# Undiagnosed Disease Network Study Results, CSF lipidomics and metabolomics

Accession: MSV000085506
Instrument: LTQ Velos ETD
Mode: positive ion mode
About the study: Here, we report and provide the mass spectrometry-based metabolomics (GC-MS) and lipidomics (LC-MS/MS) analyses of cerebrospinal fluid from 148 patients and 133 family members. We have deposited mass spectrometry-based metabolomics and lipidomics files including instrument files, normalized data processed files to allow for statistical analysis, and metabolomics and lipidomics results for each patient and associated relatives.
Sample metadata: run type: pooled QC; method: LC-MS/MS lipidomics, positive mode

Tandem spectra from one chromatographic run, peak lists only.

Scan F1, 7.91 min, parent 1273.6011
"mass/charge","Relative"
"637.2894","999"
"581.2094","373"
"525.1619","129"
"637.9326","27"
"469.1260","23"

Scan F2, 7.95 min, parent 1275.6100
"mass/charge","Relative"
"638.2758","999"
"637.2869","570"
"639.2721","549"
"582.2107","378"
"581.1949","225"
"583.1729","170"
"525.1440","123"
"526.1925","84"
"527.2090","50"
"470.1677","20"
"469.1575","19"
"471.2360","14"

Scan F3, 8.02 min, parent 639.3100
"mass/charge","Relative"
"583.2486","999"
"527.1863","312"
"582.2455","226"
"639.3115","145"
"526.1840","141"
"394.0894","80"
"395.0914","73"
"393.0860","43"
"337.0242","33"
"338.0272","31"
"471.1234","25"
"339.0281","21"
"470.1190","20"
"525.1832","19"

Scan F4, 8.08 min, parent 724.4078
"mass/charge","Relative"
"706.4054","999"
"638.4070","884"
"707.5547","529"
"610.2349","423"
"688.7910","359"
"481.7466","329"
"617.2787","292"
"655.6122","275"
"661.6130","231"
"360.2677","198"
"497.3400","184"
"549.3880","173"
"694.3932","162"
"648.2216","152"
"381.2111","148"
"460.0241","147"
"667.3494","137"
"454.2926","136"
"636.9323","126"
"344.2487","121"
"596.1775","116"
"522.8683","115"
"419.3305","114"
"625.6835","114"
"287.3322","106"
"233.2214","106"
"397.1736","104"
"292.3503","102"

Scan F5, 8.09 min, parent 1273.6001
"mass/charge","Relative"
"637.3187","999"
"581.2563","377"
"525.1648","128"
"469.1667","17"
"955.5662","12"

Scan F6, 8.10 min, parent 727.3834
"mass/charge","Relative"
"669.3314","999"
"613.2685","832"
"369.1824","406"
"557.2055","169"
"727.3854","81"
"313.1210","43"
"526.1625","35"
"670.3464","34"
"594.3349","31"
"525.1532","31"
"469.0848","30"
"512.6072","29"
"350.8088","26"
"334.2819","24"
"428.3240","24"
"91.1253","23"
"347.9910","20"

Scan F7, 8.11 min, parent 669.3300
"mass/charge","Relative"
"369.1826","999"
"613.2690","970"
"557.2070","550"
"669.3316","456"
"313.1200","302"
"181.0261","172"
"283.1094","121"
"245.0939","79"
"614.2747","53"
"501.1442","38"
"370.1856","35"
"383.1980","34"
"227.0471","31"
"339.1723","29"
"189.0312","28"
"558.2087","26"
"353.1879","26"
"327.1357","17"
"297.1254","16"
"295.1097","16"
"257.0575","15"
"241.0627","14"
"239.0467","13"
"231.0781","13"
"175.0156","11"

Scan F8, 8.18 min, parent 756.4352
"mass/charge","Relative"
"669.3307","999"
"613.2684","647"
"369.1820","431"
"557.2075","230"
"133.0858","185"
"525.1568","170"
"115.0484","64"
"122.0606","63"
"177.9797","55"
"264.1670","55"
"249.1344","51"

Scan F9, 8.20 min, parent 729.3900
"mass/charge","Relative"
"670.3346","999"
"614.2726","680"
"671.3375","536"
"615.2751","387"
"369.1822","308"
"370.1859","197"
"669.3299","182"
"558.2057","160"
"613.2687","159"
"557.1967","88"
"559.2083","69"
"313.1195","56"
"611.3129","49"
"452.3878","44"
"289.0346","43"
"525.1700","42"
"181.0274","41"
"263.0877","41"
"453.4245","38"
"295.1902","37"
"296.9084","36"
"645.4589","35"
"157.9787","35"
"158.0559","35"
"257.1253","35"
"579.1125","35"
"377.0238","34"

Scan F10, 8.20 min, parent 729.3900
"mass/charge","Relative"
"670.3113","999"
"671.2681","176"
"669.3593","169"

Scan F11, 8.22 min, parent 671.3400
"mass/charge","Relative"
"614.2717","999"
"370.1855","962"
"615.2750","820"
"369.1822","691"
"558.2093","578"
"671.3383","453"
"559.2114","368"
"371.1881","354"
"313.1196","270"
"181.0259","269"
"314.1233","250"
"557.2079","133"
"613.2673","116"
"283.1089","106"
"284.1124","90"
"245.0935","85"
"315.1257","81"
"182.0294","54"
"189.0309","46"
"502.1475","42"
"246.0969","38"
"227.0467","33"
"384.2023","30"
"183.0300","25"
"383.1985","24"
"231.0775","22"
"339.1728","22"
"354.1910","21"

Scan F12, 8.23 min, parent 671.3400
"mass/charge","Relative"
"614.4395","999"
"615.2556","420"
"613.6959","220"
"558.2350","62"
"370.1920","58"
"369.1901","42"
"559.2549","31"
"557.2186","18"
"371.2144","16"

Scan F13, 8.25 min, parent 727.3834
"mass/charge","Relative"
"669.3303","999"
"613.2678","848"
"369.1816","329"
"557.2064","154"
"657.5289","50"
"172.9029","47"
"581.8680","46"
"635.2899","43"
"285.7829","42"
"121.8989","40"
"458.1398","39"
"95.0337","39"
"100.0542","38"
"110.8771","37"
"125.1223","36"
"251.2138","35"

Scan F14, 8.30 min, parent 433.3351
"mass/charge","Relative"
"205.1054","999"
"206.1113","956"
"163.1169","686"
"223.1381","685"
"373.3154","244"
"162.1108","200"
"191.1120","95"
"372.3094","63"
"204.0992","56"
"192.0959","46"
"164.1008","46"
"134.0904","43"
"136.1060","42"
"163.0952","40"
"415.3301","39"
"190.1057","37"
"133.0841","28"
"414.3203","28"
"173.0791","21"
"174.0854","19"
"191.0899","13"
"135.0998","12"
"401.3109","11"
"95.0853","10"
"211.2058","10"

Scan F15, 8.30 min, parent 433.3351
"mass/charge","Relative"
"223.1632","999"
"401.3054","629"
"400.3764","240"
"373.3272","172"
"205.1751","159"
"415.3337","143"
"206.1581","140"
"414.3756","104"
"372.3748","59"
"204.1811","15"

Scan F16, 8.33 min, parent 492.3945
"mass/charge","Relative"
"434.3958","999"
"433.3786","368"
"431.3572","110"
"461.8034","108"
"447.3169","104"
"453.2240","90"
"191.1501","84"
"455.4797","81"
"463.2419","80"
"475.4998","75"
"211.2471","69"
"474.3948","68"
"435.4515","66"
"405.3257","62"
"283.8228","58"
"279.3396","58"
"402.2393","54"
"430.3421","54"
"254.1218","53"
"354.2597","52"
"248.2223","44"
"459.3485","42"
"281.2484","42"
"372.1178","41"
"463.9576","40"
"406.3588","37"
"226.1598","36"
"358.3246","22"

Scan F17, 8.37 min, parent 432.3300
"mass/charge","Relative"
"205.1049","999"
"222.1314","685"
"162.1104","492"
"204.0987","405"
"372.3087","250"
"190.1053","81"
"161.1041","68"
"414.3207","51"
"191.0894","40"
"133.0839","33"
"166.0862","32"
"371.3024","29"
"163.0944","29"
"135.0995","26"
"120.0807","20"
"400.3036","19"
"432.3294","19"
"173.0791","18"
"189.0990","16"
"203.0928","15"
"413.3129","12"

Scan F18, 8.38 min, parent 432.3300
"mass/charge","Relative"
"222.0893","999"
"400.2853","677"
"205.0820","178"
"414.3021","177"
"372.2953","167"
"399.3953","139"
"204.1225","91"
"413.2706","49"
"371.2737","31"
"166.1389","27"
"162.1031","26"
"415.2274","11"

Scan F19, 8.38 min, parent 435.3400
"mass/charge","Relative"
"206.1099","999"
"207.1146","779"
"205.1047","476"
"163.1165","450"
"164.1206","331"
"224.1421","289"
"208.1184","241"
"375.3228","183"
"223.1380","170"
"225.1467","159"
"165.1254","111"
"374.3172","105"
"162.1098","83"
"192.1156","62"
"416.3308","58"
"417.3357","54"
"165.1044","45"
"204.0986","41"
"163.0936","41"
"136.1051","30"
"164.1001","26"
"137.1075","26"
"208.8558","24"
"246.2105","24"
"218.0305","22"
"256.9105","22"

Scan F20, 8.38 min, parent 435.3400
"mass/charge","Relative"
"224.1349","999"
"403.3271","949"
"225.1378","728"
"402.3282","546"
"223.1347","398"
"416.3807","333"
"417.3446","290"
"375.3346","243"
"206.0872","219"
"207.1370","202"
"374.3309","153"
"205.0886","89"
"415.3604","84"
"401.3438","74"
"373.3337","61"
"208.1462","55"
"164.1874","19"
"163.1874","18"
"414.4121","15"
"400.4940","14"
"418.4379","10"

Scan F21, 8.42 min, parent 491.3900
"mass/charge","Relative"
"371.1602","999"
"189.0741","733"
"398.8734","516"
"404.2161","509"
"163.9358","497"
"427.2870","490"
"361.7047","476"
"145.8511","473"
"280.0768","451"
"342.3986","436"
"235.1931","416"

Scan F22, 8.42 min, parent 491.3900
"mass/charge","Relative"
"473.4742","999"
"433.3384","548"
"431.1394","539"
"475.1331","379"
"474.4003","305"
"482.9058","285"
"455.4875","272"
"459.4592","247"
"432.1209","230"
"472.1391","185"
"435.3195","171"
"462.9555","159"
"373.2595","158"
"472.8370","148"
"283.2788","120"
"264.0196","113"
"346.3591","111"
"450.4307","105"
"209.1684","104"
"281.1064","99"
"391.3365","98"
"463.8358","97"
"177.2027","93"
"416.3692","89"
"466.0742","88"
"332.1410","85"
"447.0313","84"
"322.2077","83"

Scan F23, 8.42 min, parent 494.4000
"mass/charge","Relative"
"267.1626","999"
"285.1734","287"
"277.2166","102"
"295.2255","64"
"476.2301","60"
"95.0853","55"
"109.1010","47"
"134.1163","47"
"309.2437","44"
"266.1806","44"
"191.8163","44"
"404.1539","40"
"137.8432","38"
"96.0151","31"

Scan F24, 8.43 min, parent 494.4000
"mass/charge","Relative"
"267.1331","999"
"476.3381","646"
"435.3713","559"
"477.3062","372"
"285.1180","361"
"436.3349","268"
"437.3815","206"
"475.4993","205"
"434.2483","188"
"461.9897","184"
"433.5141","153"
"295.2235","140"
"325.2806","126"
"309.2402","107"
"459.4648","100"
"237.1412","86"
"266.1379","78"
"438.1936","74"
"382.7859","71"
"439.2050","71"
"462.9417","66"
"286.0909","66"
"420.3101","65"
"345.7284","64"
"458.8077","60"
"409.3065","57"
"277.2779","53"
"474.3461","52"

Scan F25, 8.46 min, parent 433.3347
"mass/charge","Relative"
"206.1102","999"
"205.1048","633"
"207.1151","432"
"163.1165","425"
"224.1423","352"
"223.1377","281"
"164.1208","225"
"374.3185","204"
"162.1104","103"
"373.3132","93"
"204.0987","57"
"191.1108","56"
"416.3343","54"
"415.3241","49"
"164.0996","37"
"192.1158","34"
"165.1038","22"
"134.0906","20"
"192.0955","20"
"136.1060","19"
"133.0843","19"
"163.0954","19"
"190.1046","15"
"193.1017","15"
"174.0833","11"
"133.1080","11"
"191.0870","11"
"347.3062","10"

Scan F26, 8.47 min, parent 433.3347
"mass/charge","Relative"
"224.1420","999"
"402.3397","927"
"223.1215","868"
"401.3777","515"
"415.3810","242"
"416.3810","241"
"206.1047","240"
"374.3518","222"
"205.1098","151"
"373.3456","118"
"207.1096","95"
"414.3721","43"
"400.4046","42"
"164.1034","26"
"163.1966","22"
"372.2913","20"
"192.2093","14"
"403.1863","13"
"204.1120","11"
"387.6906","10"

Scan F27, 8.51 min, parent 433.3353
"mass/charge","Relative"
"205.1052","999"
"206.1113","982"
"223.1380","635"
"163.1168","631"
"373.3149","233"
"162.1105","195"
"191.1118","83"
"204.0989","61"
"372.3090","57"
"133.1082","49"
"192.0958","47"
"164.1006","45"
"163.0947","37"
"134.0901","37"
"415.3294","37"
"166.0864","36"
"136.1060","34"
"190.1053","32"
"120.0809","30"
"133.0841","29"
"414.3202","25"
"167.0896","18"
"173.0786","18"
"174.0849","15"
"191.0897","14"
"222.1314","14"
"95.0855","13"
"121.0840","12"

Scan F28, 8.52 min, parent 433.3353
"mass/charge","Relative"
"223.1044","999"
"401.3256","541"
"415.4304","191"
"400.3521","188"
"373.3277","141"
"205.0920","136"
"206.1154","107"
"414.3990","94"
"372.3712","43"
"166.0894","27"
"163.2126","23"
"133.0985","23"
"204.1232","16"
"167.1289","15"
"402.0182","14"

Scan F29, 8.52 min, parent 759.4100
"mass/charge","Relative"
"401.2085","999"
"701.3579","389"
"283.2632","193"
"284.2666","105"
"245.0937","101"
"241.0622","71"
"371.1980","47"
"645.2924","30"
"301.1575","24"
"133.0859","13"
"189.0308","11"
"315.1402","11"
"184.0733","10"

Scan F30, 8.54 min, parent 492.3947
"mass/charge","Relative"
"267.1511","999"
"475.3257","738"
"476.3178","732"
"326.3274","582"
"433.1157","505"
"435.2052","419"
"434.3348","418"
"266.1499","409"
"285.3221","291"
"474.4305","273"
"448.4146","270"
"409.0629","228"
"295.2392","206"
"437.1924","192"
"465.5104","180"
"484.0967","154"
"450.3040","140"
"457.1796","136"
"455.5242","121"
"207.0580","119"
"284.3365","113"
"265.1365","107"
"459.7991","98"
"477.3988","95"
"458.3060","94"
"219.0945","90"
"283.1463","82"
"391.3885","81"
